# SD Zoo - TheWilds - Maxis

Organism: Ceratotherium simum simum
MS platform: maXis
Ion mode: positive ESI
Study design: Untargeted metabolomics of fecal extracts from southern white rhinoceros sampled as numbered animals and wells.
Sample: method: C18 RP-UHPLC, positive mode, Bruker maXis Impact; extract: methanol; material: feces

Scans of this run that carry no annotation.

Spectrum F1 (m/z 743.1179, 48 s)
105.0694=17 122.0975=11
622.0284=100 623.0336=16

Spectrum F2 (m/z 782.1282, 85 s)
144.0804=100 145.0830=9
161.1084=19 622.0275=15

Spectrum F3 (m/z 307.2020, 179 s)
120.0807=6 131.0497=6
146.0603=18 147.0444=5
181.0623=4 190.1284=5
195.0848=5 211.0750=4
223.0235=4 235.0745=5
249.1089=4 253.0821=5
259.0843=7 263.0700=33
264.0675=5 277.0998=6
281.0800=5 287.0824=6
291.0676=4 292.0715=6
305.0912=100 307.2001=11

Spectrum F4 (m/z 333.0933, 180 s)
123.0421=5 135.0436=4
147.0421=4 149.0622=4
163.0380=4 171.0793=12
195.0799=8 198.0655=4
199.0733=4 213.0918=13
223.0748=16 226.0613=17
241.0865=100 242.0890=13
259.0654=4 259.0906=7
269.0831=5 287.0849=37
288.0929=9 289.0977=28
290.1009=5 333.0890=23

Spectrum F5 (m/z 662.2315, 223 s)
249.0908=3 267.1017=21
268.1057=3 295.0965=100
296.1001=18 313.1069=10

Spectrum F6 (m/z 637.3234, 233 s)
148.0756=4 245.1296=4
287.1392=53 288.1433=10
303.1338=12 304.1393=5
305.1493=70 306.1517=9
307.1538=4 321.1389=7
329.1555=4 343.1656=47
344.1724=100 345.1758=16
469.2556=25 470.2576=5
512.2410=15 637.3217=38

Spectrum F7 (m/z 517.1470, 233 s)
107.0830=6 135.0827=5
137.0606=10 147.0409=5
163.0378=7 301.1577=6
333.0629=14 335.1088=8
359.1581=6 390.1717=5
473.1185=5 473.1556=14
474.1435=8 499.1979=5
514.3344=6 517.1469=100

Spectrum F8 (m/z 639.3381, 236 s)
245.1270=9 255.1182=6
267.1173=7 287.1399=32
288.1442=45 303.1346=11
305.1488=34 306.1533=31
308.1256=7 313.0810=6
329.1479=8 333.0614=59
344.1799=12 345.1822=91
346.1850=20 383.1681=7
450.2044=12 470.2640=85
471.2651=18 514.2540=56
515.2590=17 639.3383=100

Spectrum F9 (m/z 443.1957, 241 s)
123.0424=3 185.0492=3
203.0602=4 223.0634=13
241.0749=50 242.0771=4
259.0848=96 260.0879=12
261.0894=3 277.0953=100
278.0997=12 295.1056=10
302.1953=4 315.1335=4
441.2401=3 443.1960=9

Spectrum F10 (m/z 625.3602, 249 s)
344.1721=3 468.2509=9
477.9914=5 540.0054=12
558.0173=4 593.3325=6
622.0291=100 623.0320=23

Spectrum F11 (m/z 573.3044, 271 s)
148.0756=7 225.1377=3
239.1556=9 240.1609=4
241.1678=7 242.1743=3
243.1859=19 254.1774=5
255.1858=100 256.1896=21
268.1548=4 269.1300=3
287.1410=5 313.1175=8
389.2459=14 390.2518=5
555.2952=31 556.3006=15
573.3073=24

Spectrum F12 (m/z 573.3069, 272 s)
148.0771=15 211.0953=4
213.1404=4 225.1402=4
226.1473=4 237.1063=4
239.1546=6 240.1619=4
241.1696=6 243.1862=19
244.1871=4 255.1851=100
256.1900=24 268.1571=4
287.1369=5 313.1206=7
388.2387=4 389.2443=19
390.2499=7 555.2957=32
556.2989=11 573.3091=16

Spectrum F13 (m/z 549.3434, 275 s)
299.1765=46 300.1833=100
301.1870=24 302.1872=3
424.2591=13 425.2685=19
426.2767=17 427.2796=7
547.3461=5 549.3427=28

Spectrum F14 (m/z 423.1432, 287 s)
123.0436=100 123.0791=4
124.0468=8 130.9963=4
146.0606=21 147.0795=5
163.0727=4 165.0554=28
166.0556=8 179.0635=4
195.0984=6 223.0884=4
237.1123=9 246.0533=4
253.1299=4 269.0842=9
293.1360=5 307.1535=6
420.2621=4 421.2214=6

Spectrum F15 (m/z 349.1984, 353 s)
116.0015=6 179.1053=8
235.0947=7 263.1153=4
347.1461=4 347.1792=5
349.1978=100

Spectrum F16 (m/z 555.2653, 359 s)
123.0456=7 125.0604=6
151.0783=5 177.0922=8
181.0836=11 209.0775=5
223.0998=8 233.1165=5
237.1092=8 249.1191=5
253.1280=5 307.1447=6
309.1640=5 311.1515=6
311.1822=5 383.1819=18
395.1975=6 415.2210=5
509.2457=6 553.2582=7
555.2613=100

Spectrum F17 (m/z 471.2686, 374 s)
81.0709=8 98.9864=8
107.0849=6 123.0784=7
123.1167=8 135.1158=10
149.0970=6 155.0104=16
163.1124=6 173.0194=9
173.1279=6 175.1508=6
181.0817=6 191.1819=6
201.1670=6 204.1017=7
285.1957=5 299.2580=100
300.2594=39 301.2616=8

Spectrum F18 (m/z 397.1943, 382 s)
107.0849=6 121.1012=8
123.0426=5 133.1031=5
135.0792=5 135.1189=8
147.1150=5 149.1321=7
163.1482=6 197.0783=5
209.0759=7 212.1482=5
215.1764=7 237.1083=14
239.0908=5 249.1154=5
267.0855=5 296.2907=6
343.2711=6 379.3059=6
395.2084=5 397.1990=100

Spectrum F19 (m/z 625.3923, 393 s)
413.9772=3 477.9868=5
540.0045=12 558.0153=4
622.0281=100 623.0303=24
625.3940=4

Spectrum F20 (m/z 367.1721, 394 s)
112.0465=5 119.0863=7
123.0802=8 135.1196=4
137.0587=5 145.0994=5
165.0924=10 179.0665=6
179.1065=4 181.0838=4
193.0835=5 209.0769=6
293.1347=4 319.2648=4
327.1824=4 347.2576=56
348.2622=12 365.1365=11
365.1884=5 365.2666=100
365.3295=7

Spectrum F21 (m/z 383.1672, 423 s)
93.0700=71 107.0862=70
111.0800=45 121.0636=85
121.1047=81 123.0416=77
131.0869=54 133.1005=76
135.1164=67 147.1162=73
149.1336=70 159.1175=44
161.1307=100 181.0867=60
189.1607=52 197.0762=67
209.0784=72 215.1777=100
217.1940=48 243.2106=46
289.1648=47 367.3355=52

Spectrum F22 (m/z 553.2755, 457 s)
123.0439=5 123.0818=7
123.1144=6 137.0556=9
151.0738=7 181.0826=6
191.0690=6 193.0823=7
197.0774=7 295.1504=9
311.1506=8 463.2711=5
478.2436=5 479.2487=5
486.2979=5 523.2628=6
535.2755=6 550.2733=6
550.6261=5 551.2673=52
551.3421=5 553.2826=100

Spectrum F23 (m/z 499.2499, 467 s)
99.0475=36 109.0640=32
121.0592=61 123.0414=100
177.0871=40 181.0841=71
197.0745=38 209.0771=56
223.0934=69 235.1285=61
237.1101=47 249.1120=49
251.1275=58 253.1072=33
255.1241=59 265.1040=38
267.1141=56 281.1369=31
295.1535=39 311.1353=45
369.1927=33 497.3578=39

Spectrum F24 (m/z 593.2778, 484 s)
123.0417=3 164.9220=2
181.0813=3 197.0797=2
237.1091=2 249.1105=2
251.1232=1 255.1203=2
295.1541=1 433.2395=2
447.2198=2 460.2272=3
461.2339=4 492.2542=1
505.2357=2 506.2263=1
533.2532=19 534.2555=7
535.2665=3 565.3026=1
591.4505=2 593.2750=100

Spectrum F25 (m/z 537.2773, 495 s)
123.0423=14 124.0477=6
181.0889=6 184.8905=7
195.1006=6 197.0819=9
223.0637=8 223.0947=7
225.0433=7 235.1290=8
237.1106=9 266.9950=6
285.0079=12 355.0700=16
371.0994=7 436.2620=7
437.2662=13 449.2339=12
508.2384=6 509.2938=24
510.2906=6 535.2690=100

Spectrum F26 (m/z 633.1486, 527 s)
123.0397=6 137.0561=5
155.0697=2 179.0715=4
181.0858=7 195.0969=5
197.0774=6 211.0955=3
223.0649=3 235.1323=3
255.1246=3 285.0169=3
295.1521=5 301.0586=4
311.1459=5 329.1551=9
337.1701=3 356.0700=6
357.0693=4 369.1868=3
385.1848=3 633.1491=100

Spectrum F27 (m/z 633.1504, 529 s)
123.0421=14 145.0227=3
158.9640=4 165.0498=4
181.0850=6 184.8901=5
195.0972=4 197.1147=4
209.0786=3 211.0911=6
223.0647=3 237.1101=10
251.1248=4 255.1188=3
269.1409=3 295.1181=3
295.1507=5 311.1509=4
325.1762=3 329.1602=8
385.1824=3 633.1502=100

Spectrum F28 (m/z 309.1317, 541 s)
84.0802=32 88.0771=43
100.1138=32 102.0918=38
109.1014=43 116.1037=36
121.0607=63 123.0428=95
179.0682=100 184.8905=37
193.0839=49 195.1011=87
237.1098=52 249.1088=61
251.1237=42 268.3062=36
307.1519=88

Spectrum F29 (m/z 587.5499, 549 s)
123.0416=9 124.0460=4
137.0576=4 181.0839=7
184.8911=5 195.0964=9
197.0792=10 200.9493=4
209.0783=7 211.0898=4
221.1153=5 251.1280=5
253.1066=4 255.1175=5
267.1183=6 283.1165=6
313.1621=4 323.1476=4
325.1627=7 329.1586=4
381.1867=3 587.5477=100

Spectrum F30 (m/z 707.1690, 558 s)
123.0411=2 137.0566=4
181.0835=4 184.8900=3
195.0982=2 197.0763=3
200.9556=3 209.0752=4
223.0625=4 223.0934=3
237.1091=2 255.1184=3
267.1213=3 295.1568=3
299.0645=2 311.1449=5
329.1599=3 385.1824=2
387.2015=2 401.1790=2
705.3809=2 707.1666=100

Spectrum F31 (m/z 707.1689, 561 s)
123.0415=21 137.0554=7
179.0711=11 181.0809=11
195.0973=10 197.0763=13
211.0931=7 216.9193=7
237.1085=15 253.1402=8
255.1217=8 267.1211=8
295.1535=9 311.1465=7
329.1544=16 345.1580=7
349.1911=7 363.1765=10
365.1936=8 369.1855=11
705.3612=11 707.1680=100

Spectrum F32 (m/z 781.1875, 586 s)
123.0421=6 137.0568=5
181.0838=5 183.0658=3
197.0767=3 209.0780=7
223.0856=2 237.1118=6
253.0981=2 253.1383=3
289.1402=2 295.1512=4
309.1652=3 311.1390=3
343.1729=3 357.0701=4
381.1855=3 395.2045=3
417.2082=2 419.1942=2
779.3774=2 781.1892=100

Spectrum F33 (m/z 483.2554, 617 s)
121.0612=31 123.0419=100
137.0569=37 163.0728=26
177.0872=27 179.1031=27
181.0838=80 183.0608=24
193.0847=34 195.0994=53
197.0773=28 209.0781=55
223.0957=32 235.1294=27
237.1096=99 251.1246=34
267.1190=24 293.1371=28
295.1510=55 311.1458=27
353.1960=37 483.2557=36

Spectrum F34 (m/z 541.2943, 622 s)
123.0420=54 137.0576=28
165.0499=19 179.0672=23
181.0822=56 193.0853=21
195.0975=47 197.0781=29
209.0774=32 223.0938=25
235.1313=19 237.1103=100
239.1239=21 251.1277=23
255.1216=22 281.1333=17
295.1519=35 353.1951=30
367.1696=16 411.2369=20
539.2797=36 541.3010=43

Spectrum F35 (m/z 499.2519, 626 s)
123.0412=100 137.0584=37
151.0732=22 165.0545=24
177.0883=28 179.0668=42
179.1047=30 181.0837=82
193.0834=35 195.0997=49
197.0779=35 209.0767=27
221.1143=21 223.0927=22
235.1288=32 237.1105=83
251.1248=26 255.1193=32
295.1506=46 309.1694=39
311.1453=24 497.2330=21

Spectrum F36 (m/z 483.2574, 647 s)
123.0414=72 137.0571=22
177.0884=26 179.0675=44
181.0842=45 193.0840=31
195.0989=61 197.0797=23
209.0772=30 223.0938=44
235.1295=41 237.1103=100
251.1274=23 255.1197=23
283.1157=22 293.1355=23
295.1532=50 351.1742=27
353.1924=35 481.2431=27
481.2732=21 483.2538=51

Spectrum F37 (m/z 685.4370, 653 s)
123.0409=6 158.9634=2
181.0834=3 195.0983=4
197.0784=2 209.0789=2
216.9210=3 221.1147=2
226.9510=2 237.1100=2
251.1254=2 255.1202=3
295.1505=2 311.1475=2
313.1595=2 325.1625=2
329.1581=2 341.1574=2
369.1888=3 381.1907=2
385.1797=2 685.4360=100

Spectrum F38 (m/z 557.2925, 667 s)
123.0420=100 137.0564=37
158.9657=23 179.0672=27
181.0834=90 183.0640=25
193.0829=32 195.0999=67
197.0776=50 209.0782=38
216.9230=27 226.9523=31
235.1281=40 237.1105=99
253.1412=23 255.1209=53
295.1511=55 311.1477=28
427.2308=23 555.2758=32
555.3098=31 557.2937=39

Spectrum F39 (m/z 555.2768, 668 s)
123.0417=100 137.0577=38
158.9632=42 177.0892=32
181.0835=54 193.0833=44
195.0992=56 197.0791=59
209.0788=38 216.9233=35
223.0930=34 226.9496=44
237.1098=78 251.1239=52
253.1423=32 255.1211=41
267.1193=30 293.1328=26
295.1519=56 309.1689=28
311.1462=43 353.1928=26

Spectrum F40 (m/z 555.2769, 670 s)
123.0418=100 137.0576=32
158.9637=27 177.0884=26
179.0675=31 181.0835=77
193.0826=47 195.0984=25
197.0782=34 209.0793=35
223.0924=33 226.9522=38
235.1301=27 237.1092=66
251.1255=28 295.1506=60
307.1536=29 309.1682=28
311.1444=35 313.1634=27
351.1773=26 553.2872=36

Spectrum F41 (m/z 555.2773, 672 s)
121.0636=23 123.0422=90
137.0564=38 158.9639=27
177.0884=26 179.0671=26
179.1046=40 181.0831=90
195.0984=33 197.0777=32
209.0776=34 223.0947=39
235.1302=26 237.1105=100
251.1258=30 253.1032=25
255.1219=31 281.1375=23
293.1350=26 295.1502=69
311.1478=26 553.2687=28

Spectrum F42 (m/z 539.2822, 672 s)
123.0413=21 179.0678=7
181.0835=14 193.0837=10
195.1000=10 197.0788=7
209.0780=9 223.0952=7
235.1307=9 237.1091=21
251.1254=10 255.1185=7
281.2962=18 282.2791=100
283.2832=20 293.1350=8
295.1508=13 299.3049=27
309.1671=7 353.1946=7
537.3051=7 539.2798=9

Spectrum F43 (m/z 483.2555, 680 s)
121.0614=32 123.0420=91
137.0569=40 163.0731=27
179.0685=56 179.1045=22
181.0832=73 193.0829=41
195.0999=72 209.0776=42
221.1151=33 223.0926=39
235.1304=53 237.1095=100
251.1271=33 253.1408=29
293.1376=22 295.1514=91
309.1654=32 353.1915=34
481.2434=31 483.2550=44

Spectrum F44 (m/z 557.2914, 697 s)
123.0416=100 137.0575=49
158.9645=38 177.0916=28
179.0666=31 181.0842=89
193.0837=34 195.0989=67
209.0803=26 223.0952=35
235.1283=39 237.1091=78
251.1260=34 253.1049=31
253.1412=33 255.1203=47
295.1543=64 311.1468=44
367.2073=25 425.2159=27
555.2979=26 557.2844=26

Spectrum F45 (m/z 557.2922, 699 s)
123.0414=93 137.0582=47
177.0887=52 179.0662=39
181.0832=66 193.0842=53
195.0995=67 197.0787=60
209.0793=38 223.0955=42
226.9489=44 235.1298=39
237.1095=100 239.1258=38
251.1238=50 255.1219=56
295.1516=65 311.1463=56
351.1763=44 555.2689=40
555.2987=42 557.2926=75

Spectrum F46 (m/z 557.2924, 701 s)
123.0415=100 137.0574=37
177.0887=23 179.0679=27
179.1072=24 181.0829=69
183.0638=23 193.0826=25
195.1002=47 197.0783=32
223.0934=40 226.9536=25
237.1110=77 251.1264=31
253.1423=24 255.1208=40
295.1514=37 309.1649=22
311.1449=30 351.1763=23
555.2997=32 557.2935=32

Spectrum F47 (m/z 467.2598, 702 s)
123.0416=43 163.0727=17
177.0880=27 179.0669=25
179.1066=16 181.0833=36
193.0824=32 195.0968=31
197.0803=23 209.0766=35
221.1158=17 223.0935=47
235.1278=33 237.1097=100
251.1234=19 255.1167=19
293.1338=18 295.1494=54
335.1855=18 407.2028=17
465.2457=32 467.2635=39

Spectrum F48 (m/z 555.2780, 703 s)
123.0413=85 137.0571=58
163.0723=27 177.0912=27
179.0699=32 179.1041=26
181.0830=75 193.0839=36
195.0988=52 197.0783=38
209.0790=43 223.0928=37
226.9518=29 235.1292=28
237.1086=100 251.1268=59
253.1401=29 255.1205=26
295.1512=70 309.1669=30
311.1448=49 553.2986=27

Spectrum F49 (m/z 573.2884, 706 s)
123.0417=100 137.0579=54
179.0672=22 181.0847=56
193.0818=22 195.0992=67
197.0779=52 209.0776=27
211.0938=26 223.0915=40
237.1094=78 251.1253=28
253.1396=34 255.1208=54
267.1227=24 269.1354=24
295.1501=23 311.1490=29
313.1637=26 329.1563=48
571.2767=31 573.2895=38

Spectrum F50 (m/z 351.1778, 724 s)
123.0426=33 163.0715=14
165.0523=10 177.0914=12
179.0673=27 181.0834=21
193.0837=14 209.0810=15
216.9219=11 223.0948=20
235.0939=81 237.1110=18
263.1647=10 277.1447=11
289.1412=10 291.1253=10
291.1559=14 293.1353=100
293.1752=10 295.1504=16
349.1861=56 351.1803=73
